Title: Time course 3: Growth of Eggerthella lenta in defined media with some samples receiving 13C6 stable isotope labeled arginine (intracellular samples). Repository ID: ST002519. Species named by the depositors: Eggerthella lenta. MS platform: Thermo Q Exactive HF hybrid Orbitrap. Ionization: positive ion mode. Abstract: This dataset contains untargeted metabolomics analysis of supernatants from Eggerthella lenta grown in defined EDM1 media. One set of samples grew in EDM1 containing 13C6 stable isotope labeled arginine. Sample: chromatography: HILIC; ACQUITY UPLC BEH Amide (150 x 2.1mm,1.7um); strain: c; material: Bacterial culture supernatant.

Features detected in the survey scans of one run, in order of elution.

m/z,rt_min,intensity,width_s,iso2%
359.9466,1.36,7.5e4,3,-
159.9733,1.36,6.3e4,5,-
145.0142,1.36,6.0e4,53,-
96.0809,1.37,3.8e5,16,-
115.0888,1.37,2.3e5,10,-
326.0929,1.37,2.0e5,6,-
330.3005,1.37,1.2e5,12,-
327.1741,1.37,9.6e4,8,-
196.2199,1.37,8.0e4,30,-
91.0543,1.37,6.1e4,58,-
201.8655,1.37,5.3e4,4,-
136.0217,1.37,4.5e4,9,-
328.0908,1.38,8.6e4,4,-
90.0915,1.38,8.0e4,19,-
78.0422,1.38,6.0e4,40,-
214.1122,1.39,2.2e5,5,-
219.1869,1.39,6.4e4,4,-
88.9684,1.39,4.4e4,5,-
214.0705,1.40,3.2e5,5,-
174.1492,1.40,7.5e4,4,-
330.2464,1.40,7.4e4,6,-
107.0732,1.40,5.7e4,3,-
213.9752,1.40,5.6e4,9,-
214.0327,1.41,4.1e5,21,-
182.9978,1.41,1.4e5,41,-
211.1805,1.41,1.3e5,31,-
226.0123,1.41,1.3e5,18,-
316.7971,1.41,7.6e4,19,-
123.0999,1.41,6.9e4,6,-
98.0137,1.41,5.4e4,11,-
130.0500,1.41,5.3e4,17,-
437.8156,1.41,5.1e4,5,-
290.2590,1.41,4.8e4,4,-
223.0544,1.41,4.8e4,7,-
153.1388,1.41,8.7e4,11,-
98.0602,1.41,7.6e4,23,-
233.1220,1.41,7.1e4,32,-
228.1051,1.41,7.0e4,31,-
105.0699,1.41,5.8e4,3,-
108.5176,1.41,5.0e4,5,-
198.1491,1.42,3.4e5,2,-
216.1599,1.42,3.2e5,4,-
99.0137,1.42,1.3e5,5,-
183.0007,1.42,8.2e4,16,-
394.7936,1.42,5.4e4,17,-
99.0554,1.42,5.4e4,24,-
100.0394,1.42,4.4e4,17,-
183.0323,1.44,8.6e4,6,-
140.9666,1.44,7.8e4,5,-
145.0152,1.44,5.2e4,7,-
437.1781,1.44,4.9e4,6,-
174.0550,1.44,2.5e5,5,-
141.9907,1.44,1.2e5,11,-
331.9165,1.44,6.5e4,9,-
99.9481,1.44,5.7e4,55,-
221.9944,1.44,4.7e4,3,-
306.9018,1.45,9.8e4,13,-
160.1333,1.45,6.0e4,17,-
96.0445,1.46,2.3e5,7,-
505.7491,1.46,5.6e4,4,-
214.0543,1.47,8.5e4,8,-
60.0446,1.48,5.7e5,136,-
184.1336,1.48,1.9e5,4,-
141.9994,1.48,8.5e4,40,-
214.0473,1.48,6.8e4,8,-
277.8604,1.48,6.4e4,13,-
220.1327,1.48,4.8e4,8,-
156.1385,1.48,4.7e4,7,-
137.9985,1.48,4.1e4,3,-
82.2277,1.48,3.8e4,4,-
202.1438,1.49,9.7e4,2,-
175.0868,1.49,9.1e4,9,-
304.9023,1.49,5.8e4,38,-
177.9801,1.49,4.6e4,4,-
201.8654,1.49,4.3e4,4,-
154.9670,1.50,1.4e5,40,-
165.1389,1.50,1.0e5,18,-
140.9666,1.50,9.6e4,4,-
196.1878,1.50,9.0e4,11,-
186.1684,1.50,6.7e4,20,-
285.2901,1.50,5.9e4,18,-
195.1572,1.51,3.6e5,348,-
196.1781,1.51,1.9e5,11,-
214.0638,1.51,1.4e5,7,-
330.3370,1.51,1.4e5,22,-
215.1052,1.51,1.2e5,10,-
304.8919,1.51,1.0e5,33,-
214.1190,1.51,1.0e5,8,-
400.8221,1.51,8.2e4,17,-
217.0976,1.51,7.7e4,6,-
128.9631,1.51,6.5e4,7,-
156.1020,1.51,6.3e4,9,-
99.0917,1.51,6.1e4,18,-
171.1855,1.51,5.0e4,9,-
161.0922,1.51,5.0e4,5,-
356.0441,1.51,5.0e4,11,-
142.1422,1.51,3.6e4,5,-
198.1769,1.51,2.7e5,13,-
264.2439,1.51,6.7e4,24,-
221.9937,1.51,6.5e4,10,-
190.1230,1.51,5.9e4,7,-
114.9352,1.51,5.5e4,8,-
127.1231,1.51,5.4e4,8,-
199.0009,1.51,5.2e4,5,-
176.1438,1.51,5.0e4,10,-
153.1023,1.51,5.0e4,11,-
214.1442,1.52,3.3e5,10,-
97.0397,1.52,1.3e5,9,-
213.2079,1.52,8.0e4,9,-
228.0082,1.52,6.8e4,33,-
93.0739,1.52,6.8e4,42,-
117.1104,1.52,6.4e4,13,-
89.1074,1.52,6.3e4,29,-
338.3421,1.52,3.7e4,6,-
302.2693,1.53,3.2e5,13,-
200.9723,1.53,1.3e5,78,-
214.9774,1.53,9.2e4,14,-
407.8241,1.53,9.2e4,25,-
449.8143,1.53,8.4e4,16,-
313.1437,1.53,6.4e4,5,-
109.0225,1.53,5.9e4,16,-
182.0221,1.53,5.6e4,5,-
199.1520,1.53,4.5e4,7,-
226.2168,1.54,2.3e5,334,-
272.2949,1.54,2.2e5,24,-
536.7278,1.54,8.8e4,15,-
133.9270,1.54,7.3e4,33,-
158.0966,1.54,7.2e4,22,-
217.0979,1.54,6.8e4,39,-
247.8642,1.54,4.4e4,7,-
438.3795,1.54,4.3e4,6,-
181.1334,1.54,4.3e4,4,-
106.0500,1.54,4.1e4,10,-
141.9523,1.55,3.2e5,9,-
214.0350,1.55,2.3e5,3,-
140.9666,1.55,1.1e5,7,-
357.3473,1.55,5.9e4,12,-
651.6801,1.55,4.6e4,9,-
154.1341,1.55,3.9e4,5,-
143.1262,1.56,4.8e4,3,-
99.0137,1.57,9.4e4,9,-
97.0762,1.57,9.1e4,12,-
108.5176,1.57,6.3e4,24,-
214.2048,1.57,6.1e4,12,-
214.0500,1.57,5.5e4,5,-
114.0939,1.57,5.4e4,3,-
167.0897,1.57,5.1e4,9,-
190.1230,1.57,5.1e4,5,-
127.9753,1.57,5.1e4,6,-
273.2982,1.57,4.5e4,6,-
198.1493,1.59,3.4e5,10,-
214.1121,1.59,2.4e5,7,-
184.9894,1.59,1.5e5,10,-
70.9419,1.59,7.4e4,16,-
136.0217,1.59,6.3e4,9,-
87.0999,1.59,6.0e4,8,-
181.0150,1.59,5.5e4,12,-
241.2281,1.59,5.0e4,5,-
161.9734,1.59,4.5e4,6,-
316.3212,1.60,1.1e5,28,-
99.9692,1.60,9.4e4,5,-
88.9685,1.60,4.7e4,4,-
164.1071,1.60,4.4e4,5,-
170.1176,1.61,4.0e5,4,-
79.0213,1.61,3.3e5,4,-
136.1123,1.61,1.5e5,5,-
118.9675,1.61,1.2e5,5,-
135.0805,1.61,8.2e4,76,-
123.0805,1.61,6.6e4,4,-
90.5071,1.61,5.8e4,16,-
119.9753,1.61,4.9e4,5,-
213.0775,1.61,4.8e4,3,-
141.1025,1.61,4.7e4,4,-
188.1286,1.61,1.9e5,4,-
197.1676,1.61,8.1e4,22,-
196.1189,1.61,8.0e4,67,-
110.0602,1.61,6.6e4,37,-
105.0700,1.61,4.3e4,9,-
144.9711,1.61,4.3e4,7,-
182.9766,1.62,2.6e5,23,-
341.9241,1.62,1.8e5,50,-
144.9758,1.62,1.4e5,10,-
150.0585,1.62,6.9e4,37,-
141.9713,1.62,6.6e4,14,-
146.9730,1.62,5.8e4,3,-
187.9812,1.62,4.4e4,4,-
142.9849,1.62,3.8e4,4,-
240.1810,1.63,3.8e5,7,-
212.1493,1.63,2.7e5,8,-
141.9888,1.63,1.1e5,16,-
133.0861,1.63,1.1e5,6,-
140.9668,1.63,9.3e4,3,-
330.2464,1.63,6.7e4,8,-
127.0868,1.63,5.1e4,7,-
313.1438,1.63,4.6e4,5,-
183.9621,1.63,4.1e4,6,-
214.0290,1.64,1.9e5,2,-
214.1156,1.64,1.5e5,24,-
215.1047,1.64,1.1e5,3,-
301.2056,1.65,5.1e4,4,-
206.9950,1.68,4.1e5,6,-
196.1554,1.68,4.1e5,5,-
89.0598,1.68,2.1e5,7,-
214.0570,1.68,1.2e5,8,-
200.1280,1.68,9.9e4,5,-
347.9466,1.68,6.0e4,4,-
127.1231,1.68,4.8e4,8,-
303.2723,1.68,4.6e4,6,-
143.1181,1.68,4.4e4,5,-
320.8841,1.68,3.8e4,4,-
168.1233,1.69,4.7e5,6,-
184.0967,1.69,2.3e5,10,-
74.1081,1.69,1.1e5,27,-
200.0744,1.69,3.8e4,6,-
168.9197,1.70,4.4e4,4,-
144.9760,1.71,1.3e5,12,-
214.1238,1.71,9.3e4,17,-
124.0758,1.71,9.1e4,7,-
331.9164,1.71,6.7e4,13,-
119.0715,1.71,5.0e4,10,-
161.9734,1.71,4.9e4,22,-
183.9847,1.71,1.2e5,8,-
201.9762,1.71,5.9e4,12,-
256.1758,1.72,4.4e5,9,-
123.0554,1.72,3.6e5,4,-
160.9730,1.72,1.7e5,13,-
234.1152,1.72,8.0e4,22,-
76.0394,1.72,6.6e4,26,-
277.8604,1.72,5.7e4,9,-
219.0482,1.72,4.8e4,9,-
215.1507,1.72,4.2e4,9,-
158.1653,1.73,5.0e5,41,-
141.9535,1.73,2.7e5,8,-
196.1804,1.73,2.1e5,34,-
354.9322,1.73,1.4e5,59,-
74.0851,1.73,1.2e5,17,-
215.1052,1.73,1.0e5,9,-
198.1958,1.73,8.4e4,8,-
183.0004,1.73,7.7e4,5,-
276.8971,1.73,7.2e4,31,-
400.8221,1.73,7.1e4,21,-
299.3059,1.73,6.9e4,23,-
100.0777,1.73,5.0e4,6,-
170.1289,1.73,5.0e4,6,-
290.8870,1.73,4.8e4,4,-
167.0895,1.73,4.7e4,12,-
214.0434,1.73,4.5e4,5,-
247.8643,1.73,4.4e4,3,-
128.9631,1.73,4.1e4,5,-
143.1262,1.73,3.9e4,7,-
133.0973,1.73,3.7e4,4,-
208.1810,1.74,4.1e5,64,-
332.3161,1.74,3.9e5,15,-
141.9522,1.74,3.2e5,24,-
183.1496,1.74,2.3e5,78,-
214.0638,1.74,2.0e5,4,-
141.9693,1.74,1.1e5,5,-
182.9711,1.74,1.1e5,7,-
99.0138,1.74,9.7e4,7,-
248.8628,1.74,9.6e4,4,-
241.2281,1.74,6.0e4,12,-
184.5398,1.74,4.6e4,6,-
160.1333,1.74,4.5e4,6,-
74.9376,1.74,4.5e4,5,-
300.2019,1.75,5.4e5,7,-
283.1752,1.75,1.4e5,7,-
156.1020,1.75,1.3e5,6,-
214.0523,1.75,8.8e4,22,-
137.1075,1.75,7.0e4,23,-
174.1127,1.75,6.9e4,8,-
136.0758,1.75,6.1e4,10,-
198.1598,1.75,5.9e4,35,-
264.2441,1.75,4.8e4,4,-
536.7281,1.75,4.8e4,7,-
201.8653,1.75,4.4e4,4,-
214.0674,1.77,2.5e5,6,-
156.1497,1.77,8.6e4,22,-
74.1008,1.77,7.2e4,7,-
90.5071,1.77,5.3e4,6,-
146.0601,1.78,3.1e5,7,-
214.1441,1.78,2.6e5,9,-
99.9692,1.78,8.2e4,3,-
97.9731,1.78,5.2e4,5,-
214.0335,1.79,3.4e5,10,-
99.0137,1.79,1.1e5,6,-
177.9801,1.79,5.4e4,15,-
200.2371,1.79,5.0e4,7,-
101.9648,1.79,3.6e4,4,-
182.9764,1.80,2.9e5,31,-
141.9534,1.80,2.8e5,5,-
198.1769,1.80,2.6e5,14,-
224.9885,1.80,1.1e5,46,-
333.3193,1.80,1.0e5,3,-
140.9668,1.80,8.9e4,9,-
200.0744,1.80,4.3e4,5,-
159.1129,1.81,2.1e5,14,-
329.3164,1.81,1.4e5,27,-
298.1340,1.81,7.7e4,3,-
309.8953,1.81,7.4e4,35,-
248.1285,1.81,6.9e4,6,-
186.1684,1.81,5.3e4,6,-
119.9753,1.81,5.1e4,10,-
232.1130,1.81,4.5e4,3,-
88.9685,1.81,4.3e4,4,-
164.1071,1.81,4.1e4,4,-
214.0603,1.82,8.5e4,5,-
215.0735,1.82,3.7e4,8,-
344.2280,1.83,2.9e5,12,-
214.9770,1.83,8.5e4,15,-
140.9667,1.83,7.1e4,3,-
99.0917,1.83,5.7e4,26,-
117.1104,1.83,5.4e4,12,-
228.2323,1.83,5.2e4,15,-
338.3419,1.83,4.4e4,4,-
98.0136,1.83,4.0e4,6,-
221.0113,1.84,6.9e4,5,-
187.9811,1.84,4.2e4,8,-
219.0484,1.84,4.0e4,5,-
388.2542,1.85,1.6e5,6,-
144.9758,1.85,1.2e5,16,-
77.9988,1.85,4.3e4,10,-
214.0703,1.86,3.3e5,11,-
214.1122,1.86,2.6e5,10,-
141.9480,1.86,1.1e5,15,-
194.1180,1.86,7.3e4,20,-
139.9925,1.86,4.4e4,9,-
144.9935,1.86,4.0e4,5,-
176.1438,1.86,4.0e4,7,-
183.0018,1.87,5.5e4,5,-
122.0906,1.88,2.4e5,6,-
122.1007,1.88,2.3e5,7,-
214.1303,1.88,9.5e4,15,-
122.0875,1.88,9.0e4,2,-
159.0267,1.88,5.1e4,26,-
214.2108,1.88,5.0e4,5,-
337.1215,1.88,4.7e4,10,-
121.0885,1.89,6.6e4,4,-
309.3266,1.89,5.7e4,2,-
200.0747,1.89,5.2e4,7,-
218.0912,1.89,4.8e4,7,-
158.0813,1.89,4.8e4,17,-
119.0714,1.89,4.4e4,35,-
232.1133,1.90,4.9e4,4,-
122.4764,1.90,4.8e4,3,-
99.0138,1.91,1.0e5,7,-
112.0951,1.91,4.5e4,8,-
183.0307,1.92,9.0e4,26,-
209.9459,1.92,6.4e4,9,-
107.0730,1.92,6.0e4,4,-
114.9352,1.92,5.7e4,13,-
198.1768,1.93,2.4e5,5,-
153.1024,1.93,6.3e4,81,-
181.1335,1.93,5.0e4,10,-
206.0667,1.93,3.7e4,5,-
196.1799,1.94,2.0e5,7,-
96.9610,1.94,1.7e5,54,-
432.2805,1.94,9.5e4,6,-
99.9692,1.94,9.4e4,7,-
122.0728,1.94,7.7e4,6,-
125.0904,1.94,5.7e4,18,-
212.1649,1.94,5.7e4,24,-
214.1226,1.94,5.4e4,5,-
246.2427,1.94,4.4e4,4,-
313.9054,1.94,3.9e4,6,-
214.0337,1.95,3.1e5,8,-
125.0711,1.95,2.3e5,47,-
246.1520,1.95,2.1e5,11,-
139.9988,1.95,1.4e5,21,-
180.1499,1.95,9.2e4,14,-
182.9411,1.95,7.2e4,10,-
233.1219,1.95,5.8e4,3,-
122.1225,1.95,5.4e4,5,-
146.0966,1.95,4.1e4,11,-
198.1768,1.96,2.5e5,5,-
227.1754,1.96,2.2e5,9,-
230.2476,1.96,1.2e5,3,-
180.1018,1.96,7.8e4,3,-
449.8143,1.96,6.2e4,47,-
357.8237,1.96,6.2e4,6,-
223.0543,1.96,5.8e4,19,-
196.1877,1.96,5.7e4,8,-
277.8602,1.96,5.4e4,7,-
109.0225,1.96,5.3e4,7,-
84.9458,1.96,3.8e4,7,-
182.9776,1.97,2.3e5,5,-
196.1608,1.97,2.2e5,14,-
183.9851,1.97,2.1e5,6,-
144.9769,1.97,9.8e4,5,-
355.8765,1.97,5.8e4,10,-
536.7278,1.97,4.7e4,6,-
129.1387,1.97,3.6e4,6,-
144.9758,1.98,1.2e5,12,-
99.0554,1.98,5.4e4,14,-
208.1698,1.98,4.6e4,12,-
130.0500,1.98,4.0e4,6,-
370.3680,1.99,4.8e4,2,-
100.9321,2.00,2.8e5,31,-
196.1834,2.00,8.6e4,8,-
141.9908,2.00,8.3e4,13,-
208.1541,2.00,7.3e4,12,-
